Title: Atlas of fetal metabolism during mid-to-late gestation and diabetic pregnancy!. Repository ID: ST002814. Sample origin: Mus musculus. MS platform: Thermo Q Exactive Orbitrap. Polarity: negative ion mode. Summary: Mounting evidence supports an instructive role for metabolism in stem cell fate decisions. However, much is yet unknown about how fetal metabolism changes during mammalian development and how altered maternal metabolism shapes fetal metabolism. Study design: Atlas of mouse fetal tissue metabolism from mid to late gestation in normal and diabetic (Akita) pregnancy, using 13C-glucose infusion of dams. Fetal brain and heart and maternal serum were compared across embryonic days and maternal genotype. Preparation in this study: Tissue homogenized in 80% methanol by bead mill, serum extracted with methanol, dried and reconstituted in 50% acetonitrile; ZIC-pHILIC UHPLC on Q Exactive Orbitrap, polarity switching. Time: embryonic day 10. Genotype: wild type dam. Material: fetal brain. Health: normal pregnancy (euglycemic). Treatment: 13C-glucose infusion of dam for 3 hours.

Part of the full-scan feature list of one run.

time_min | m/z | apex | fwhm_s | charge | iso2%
10.17 | 655.106 | 4.1e4 | 20 | - | -
10.17 | 333.027 | 3.9e4 | 17 | - | -
10.17 | 649.094 | 3.5e4 | 17 | - | -
10.17 | 753.081 | 3.2e4 | 16 | - | -
10.17 | 271.056 | 2.6e4 | 16 | - | -
10.17 | 248.022 | 2.5e4 | 30 | - | -
10.17 | 312.006 | 2.4e4 | 30 | - | -
10.17 | 100.986 | 2.4e4 | 17 | - | -
10.17 | 318.092 | 2.4e4 | 13 | - | -
10.17 | 78.792 | 2.2e4 | 13 | - | -
10.17 | 184.060 | 2.0e4 | 69 | - | -
10.17 | 334.025 | 1.9e4 | 13 | - | -
10.17 | 107.048 | 1.1e4 | 30 | - | -
10.23 | 588.072 | 2.6e5 | 17 | 1 | 12
10.23 | 254.980 | 1.6e5 | 20 | - | -
10.23 | 182.954 | 7.0e4 | 96 | - | -
10.23 | 205.034 | 5.8e4 | 20 | - | -
10.23 | 293.532 | 5.3e4 | 17 | - | -
10.23 | 320.060 | 4.1e4 | 17 | - | -
10.23 | 822.228 | 3.4e4 | 17 | - | -
10.23 | 88.976 | 2.5e4 | 14 | - | -
10.28 | 535.081 | 2.5e5 | 23 | 2 | -
10.28 | 210.971 | 2.0e5 | 20 | - | -
10.28 | 744.080 | 1.5e5 | 20 | 1 | -
10.28 | 353.002 | 1.3e5 | 20 | - | -
10.28 | 371.536 | 1.1e5 | 20 | 2 | -
10.28 | 714.241 | 9.0e4 | 17 | 1 | -
10.28 | 288.948 | 8.5e4 | 20 | - | -
10.28 | 262.952 | 5.4e4 | 14 | - | -
10.28 | 110.968 | 4.7e4 | 17 | - | -
10.28 | 209.974 | 4.6e4 | 17 | - | -
10.28 | 275.087 | 4.5e4 | 14 | - | -
10.28 | 812.215 | 4.2e4 | 17 | - | -
10.28 | 554.120 | 3.8e4 | 17 | - | -
10.28 | 356.385 | 3.7e4 | 20 | 3 | -
10.28 | 175.997 | 3.7e4 | 14 | - | -
10.28 | 208.945 | 3.7e4 | 14 | - | -
10.28 | 270.938 | 3.2e4 | 14 | - | -
10.28 | 123.900 | 1.7e4 | 114 | - | -
10.34 | 186.963 | 2.7e5 | 17 | - | -
10.34 | 610.109 | 8.3e4 | 17 | - | -
10.34 | 228.920 | 6.0e4 | 20 | - | -
10.34 | 465.979 | 4.4e4 | 23 | - | -
10.34 | 298.044 | 3.6e4 | 30 | - | -
10.34 | 304.551 | 3.2e4 | 17 | - | -
10.34 | 300.038 | 3.0e4 | 17 | - | -
10.34 | 198.003 | 2.2e4 | 27 | - | -
10.34 | 171.909 | 2.2e4 | 14 | - | -
10.34 | 88.989 | 2.1e4 | 13 | - | -
10.34 | 116.981 | 1.5e4 | 24 | - | -
10.34 | 172.096 | 1.2e4 | 37 | - | -
10.39 | 166.973 | 2.0e5 | 17 | - | -
10.39 | 261.071 | 1.8e5 | 20 | 1 | -
10.39 | 404.041 | 4.5e4 | 20 | - | -
10.39 | 208.936 | 4.3e4 | 17 | - | -
10.39 | 169.983 | 3.3e4 | 13 | - | -
10.39 | 452.080 | 2.3e4 | 13 | - | -
10.39 | 359.038 | 2.2e4 | 13 | - | -
10.39 | 180.979 | 1.9e4 | 30 | - | -
10.45 | 264.941 | 2.4e5 | 17 | - | -
10.45 | 298.025 | 1.7e5 | 17 | - | -
10.45 | 247.056 | 9.4e4 | 20 | - | -
10.45 | 246.060 | 8.1e4 | 20 | - | -
10.45 | 344.027 | 7.7e4 | 17 | - | -
10.45 | 270.924 | 6.4e4 | 17 | - | -
10.45 | 298.035 | 6.4e4 | 17 | - | -
10.45 | 194.957 | 6.1e4 | 13 | - | -
10.45 | 298.952 | 5.1e4 | 13 | - | -
10.45 | 140.965 | 4.8e4 | 20 | - | -
10.45 | 272.913 | 4.2e4 | 17 | - | -
10.45 | 136.938 | 3.8e4 | 17 | - | -
10.45 | 184.966 | 3.8e4 | 49 | - | -
10.45 | 282.952 | 3.7e4 | 17 | - | -
10.45 | 79.955 | 3.4e4 | 40 | - | -
10.45 | 304.980 | 3.2e4 | 13 | - | -
10.45 | 395.086 | 3.1e4 | 20 | - | -
10.45 | 252.913 | 2.7e4 | 17 | - | -
10.45 | 345.022 | 2.0e4 | 13 | - | -
10.45 | 229.045 | 1.9e4 | 13 | - | -
10.45 | 348.901 | 1.7e4 | 13 | - | -
10.45 | 96.954 | 1.7e4 | 13 | - | -
10.45 | 228.050 | 1.4e4 | 13 | - | -
10.45 | 396.012 | 1.4e4 | 13 | - | -
10.51 | 118.940 | 2.4e5 | 20 | - | -
10.51 | 174.936 | 2.3e5 | 17 | - | -
10.51 | 196.930 | 1.8e5 | 13 | - | -
10.51 | 195.925 | 1.7e5 | 13 | - | -
10.51 | 216.917 | 1.3e5 | 20 | - | -
10.51 | 308.046 | 9.8e4 | 20 | - | -
10.51 | 306.996 | 7.2e4 | 17 | - | -
10.51 | 97.958 | 7.2e4 | 17 | - | -
10.51 | 176.915 | 6.9e4 | 13 | - | -
10.51 | 182.936 | 5.8e4 | 92 | - | -
10.51 | 254.902 | 5.4e4 | 20 | - | -
10.51 | 232.882 | 4.7e4 | 13 | - | -
10.51 | 218.903 | 4.6e4 | 13 | - | -
10.51 | 158.933 | 4.4e4 | 20 | - | -
10.51 | 314.894 | 3.5e4 | 24 | - | -
10.51 | 238.899 | 3.2e4 | 17 | - | -
10.51 | 406.014 | 3.2e4 | 30 | - | -
10.51 | 152.916 | 3.1e4 | 20 | - | -
10.51 | 314.884 | 3.1e4 | 13 | - | -
10.51 | 336.866 | 2.6e4 | 13 | - | -
10.51 | 136.951 | 2.5e4 | 17 | - | -
10.51 | 320.017 | 2.5e4 | 13 | - | -
10.51 | 238.890 | 2.3e4 | 13 | - | -
10.51 | 134.914 | 2.3e4 | 13 | - | -
10.51 | 203.054 | 2.0e4 | 33 | - | -
10.51 | 180.941 | 2.0e4 | 13 | - | -
10.56 | 254.990 | 4.1e4 | 17 | - | -
10.56 | 96.962 | 3.6e4 | 14 | - | -
10.56 | 275.016 | 2.8e4 | 30 | - | -
10.56 | 273.000 | 2.0e4 | 14 | - | -
10.56 | 188.951 | 1.8e4 | 13 | - | -
10.56 | 232.891 | 1.4e4 | 17 | - | -
10.62 | 182.956 | 6.0e4 | 106 | - | -
10.62 | 197.008 | 5.2e4 | 23 | - | -
10.62 | 586.058 | 4.0e4 | 13 | - | -
10.62 | 624.885 | 2.3e4 | 27 | - | -
10.62 | 282.028 | 2.1e4 | 13 | - | -
10.62 | 184.951 | 1.8e4 | 34 | - | -
10.68 | 402.993 | 2.2e5 | 20 | 1 | 11
10.68 | 485.968 | 2.2e5 | 20 | 1 | -
10.68 | 191.089 | 1.4e5 | 37 | 1 | 12
10.68 | 487.975 | 1.0e5 | 20 | 1 | -
10.68 | 190.946 | 9.1e4 | 10 | - | -
10.68 | 507.937 | 7.4e4 | 23 | 1 | -
10.68 | 253.466 | 5.6e4 | 20 | 2 | -
10.68 | 526.908 | 5.2e4 | 27 | - | -
10.68 | 602.902 | 5.2e4 | 27 | 1 | -
10.68 | 265.466 | 4.6e4 | 17 | - | -
10.68 | 273.463 | 4.0e4 | 20 | - | -
10.68 | 445.024 | 3.9e4 | 20 | - | -
10.68 | 580.933 | 3.7e4 | 27 | - | -
10.68 | 173.033 | 3.7e4 | 23 | - | -
10.68 | 240.975 | 3.5e4 | 24 | - | -
10.68 | 158.923 | 3.0e4 | 27 | - | -
10.68 | 254.469 | 2.8e4 | 20 | - | -
10.68 | 447.031 | 2.4e4 | 17 | - | -
10.68 | 173.068 | 2.3e4 | 14 | - | -
10.68 | 323.027 | 2.2e4 | 24 | - | -
10.68 | 463.997 | 1.6e4 | 17 | - | -
10.68 | 230.985 | 1.4e4 | 297 | - | -
10.73 | 85.028 | 3.0e5 | 24 | - | -
10.73 | 191.045 | 2.5e5 | 14 | 1 | -
10.73 | 131.024 | 2.0e5 | 13 | - | -
10.73 | 113.014 | 1.4e5 | 20 | - | -
10.73 | 86.031 | 8.3e4 | 17 | - | -
10.73 | 191.003 | 8.0e4 | 20 | - | -
10.73 | 310.965 | 6.6e4 | 30 | - | -
10.73 | 252.959 | 6.5e4 | 27 | - | -
10.73 | 191.053 | 6.5e4 | 33 | - | -
10.73 | 217.014 | 6.0e4 | 23 | - | -
10.73 | 290.966 | 5.8e4 | 20 | - | -
10.73 | 493.943 | 5.0e4 | 17 | - | -
10.73 | 520.905 | 4.7e4 | 24 | - | -
10.73 | 213.988 | 4.3e4 | 23 | - | -
10.73 | 696.953 | 3.7e4 | 13 | - | -
10.73 | 371.972 | 3.4e4 | 20 | - | -
10.73 | 509.944 | 3.3e4 | 20 | - | -
10.73 | 522.938 | 3.1e4 | 20 | - | -
10.73 | 205.158 | 2.2e4 | 187 | - | -
10.73 | 392.901 | 2.1e4 | 20 | - | -
10.73 | 220.503 | 2.1e4 | 17 | - | -
10.73 | 168.998 | 2.1e4 | 17 | - | -
10.73 | 406.002 | 1.8e4 | 20 | - | -
10.73 | 184.987 | 1.7e4 | 165 | - | -
10.73 | 542.928 | 1.6e4 | 14 | - | -
10.73 | 114.995 | 1.6e4 | 17 | - | -
10.73 | 125.023 | 1.6e4 | 80 | - | -
10.73 | 183.101 | 1.5e4 | 195 | - | -
10.73 | 180.065 | 1.4e4 | 242 | - | -
10.73 | 152.070 | 1.4e4 | 473 | - | -
10.78 | 195.032 | 3.0e5 | 30 | 1 | -
10.78 | 87.007 | 2.2e5 | 27 | - | -
10.78 | 604.066 | 1.1e5 | 17 | 1 | 27
10.78 | 372.969 | 1.1e5 | 23 | 1 | -
10.78 | 405.026 | 8.4e4 | 17 | 1 | 28
10.78 | 293.996 | 8.4e4 | 23 | - | -
10.78 | 126.987 | 5.9e4 | 17 | - | -
10.78 | 192.012 | 5.8e4 | 27 | - | -
10.78 | 405.014 | 5.7e4 | 17 | - | -
10.78 | 191.991 | 4.7e4 | 23 | - | -
10.78 | 192.029 | 4.0e4 | 40 | - | -
10.78 | 246.976 | 3.9e4 | 27 | - | -
10.78 | 88.010 | 3.8e4 | 27 | - | -
10.78 | 607.076 | 3.1e4 | 17 | - | -
10.78 | 187.023 | 2.9e4 | 17 | - | -
10.78 | 184.932 | 2.2e4 | 134 | - | -
10.78 | 290.943 | 1.8e4 | 20 | - | -
10.78 | 288.995 | 1.8e4 | 40 | - | -
10.78 | 358.958 | 1.7e4 | 13 | - | -
10.78 | 426.995 | 1.6e4 | 17 | - | -
10.78 | 130.997 | 1.5e4 | 20 | - | -
10.78 | 246.960 | 1.5e4 | 174 | - | -
10.78 | 191.984 | 1.5e4 | 20 | - | -
10.78 | 142.086 | 1.3e4 | 463 | - | -
10.78 | 172.140 | 1.2e4 | 102 | - | -
10.78 | 169.010 | 1.2e4 | 23 | - | -
10.78 | 297.242 | 1.2e4 | 47 | - | -
